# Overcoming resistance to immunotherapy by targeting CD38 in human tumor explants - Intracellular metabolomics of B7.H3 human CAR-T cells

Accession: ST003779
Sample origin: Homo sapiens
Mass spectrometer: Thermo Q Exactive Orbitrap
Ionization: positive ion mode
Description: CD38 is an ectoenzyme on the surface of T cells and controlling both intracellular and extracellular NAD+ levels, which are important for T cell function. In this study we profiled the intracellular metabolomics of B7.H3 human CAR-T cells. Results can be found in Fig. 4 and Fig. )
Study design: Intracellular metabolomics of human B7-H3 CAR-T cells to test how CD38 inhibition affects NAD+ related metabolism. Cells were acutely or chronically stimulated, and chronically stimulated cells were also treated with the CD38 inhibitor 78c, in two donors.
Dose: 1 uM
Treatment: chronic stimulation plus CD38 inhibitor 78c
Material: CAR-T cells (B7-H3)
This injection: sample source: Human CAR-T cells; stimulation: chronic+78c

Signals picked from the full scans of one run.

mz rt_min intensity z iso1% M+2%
106.014 1.86 3.1e6 - - -
228.196 1.88 4.9e6 1 15 -
163.076 1.88 2.4e6 1 11 -
414.185 1.97 4.8e6 1 26 -
251.186 1.97 2.5e6 1 13 -
335.106 1.99 6.5e7 1 16 4
160.043 1.99 4.5e7 1 7 5
176.071 1.99 2.4e7 1 10 -
114.037 1.99 3.9e6 - - -
380.164 1.99 2.7e6 1 24 -
438.170 1.99 2.5e6 1 21 -
352.133 1.99 2.3e6 1 20 -
357.088 2.01 1.9e7 1 17 4
373.062 2.01 3.1e6 1 21 11
289.212 2.03 3.6e6 1 14 -
343.296 2.05 2.0e7 1 20 3
274.274 2.05 8.7e6 1 18 -
432.281 2.05 3.3e6 1 22 -
240.232 2.05 3.2e6 1 15 -
226.181 2.07 1.6e7 1 14 -
309.127 2.07 8.8e6 1 14 5
388.255 2.07 4.5e6 1 18 -
85.076 2.07 4.3e6 - - -
228.160 2.09 3.8e7 1 13 -
112.087 2.09 1.5e7 - - -
73.076 2.09 1.1e7 - - -
98.072 2.09 1.0e7 - - -
244.191 2.09 9.7e6 1 15 -
101.071 2.09 6.6e6 - - -
140.082 2.09 6.1e6 - - -
97.076 2.09 4.6e6 - - -
151.098 2.09 4.4e6 - - -
110.072 2.09 3.8e6 - - -
154.098 2.09 3.7e6 - - -
155.093 2.09 3.1e6 - - -
136.087 2.09 3.0e6 - - -
115.087 2.09 2.9e6 - - -
126.103 2.09 2.8e6 - - -
169.109 2.09 2.6e6 - - -
126.066 2.09 2.5e6 - - -
167.093 2.09 2.5e6 - - -
139.098 2.09 2.4e6 - - -
113.071 2.09 2.4e6 - - -
181.109 2.09 2.4e6 - - -
128.082 2.09 2.3e6 - - -
117.066 2.09 2.2e6 - - -
344.228 2.13 6.8e6 1 15 -
249.135 2.15 1.7e7 1 11 -
315.265 2.15 1.4e7 1 19 -
124.087 2.15 9.8e6 1 5 -
212.201 2.15 2.8e6 1 15 -
300.202 2.17 9.1e6 1 12 27
283.175 2.17 5.9e6 1 12 -
190.119 2.17 3.6e6 - - -
212.165 2.17 3.3e6 - - -
212.101 2.17 2.8e6 - - -
239.149 2.19 2.2e7 1 10 -
112.087 2.19 1.3e7 - - -
73.076 2.19 9.4e6 - - -
140.082 2.19 5.4e6 - - -
256.176 2.19 4.8e6 - - -
137.082 2.19 4.6e6 - - -
122.072 2.19 3.7e6 - - -
151.098 2.19 3.5e6 - - -
154.098 2.19 2.9e6 - - -
136.087 2.19 2.7e6 - - -
179.093 2.19 2.5e6 - - -
163.098 2.19 2.2e6 - - -
155.093 2.19 2.2e6 - - -
287.233 2.21 6.1e7 1 15 1
167.082 2.21 3.6e7 - - -
192.160 2.21 2.6e7 1 10 1
184.170 2.21 1.8e7 1 11 -
239.140 2.21 4.6e6 - - -
325.103 2.21 3.4e6 1 13 -
250.119 2.21 3.3e6 1 12 -
352.133 2.21 3.1e6 1 16 -
104.107 2.25 8.2e6 1 6 -
240.070 2.26 5.5e6 1 10 -
178.098 2.26 2.8e6 1 10 -
195.123 2.32 2.0e7 1 10 -
169.061 2.34 2.5e6 1 10 -
217.105 2.34 2.2e6 - - -
213.087 2.36 2.3e6 - - -
239.067 2.38 4.8e7 - - -
195.077 2.38 4.0e6 1 10 -
114.092 2.40 4.4e6 1 8 -
167.082 2.42 4.9e7 1 9 1
182.093 2.42 2.2e6 1 11 -
98.071 2.48 2.8e6 - - -
169.134 2.50 2.4e6 1 10 -
169.097 2.52 1.6e7 1 9 -
181.026 2.52 7.6e6 1 6 -
104.071 2.52 3.4e6 - - -
85.076 2.55 3.9e6 - - -
197.093 2.59 2.8e6 - - -
185.092 2.61 1.2e7 1 9 -
125.071 2.61 7.8e6 1 7 -
155.082 2.63 1.0e7 - - -
183.077 2.65 2.5e6 1 10 -
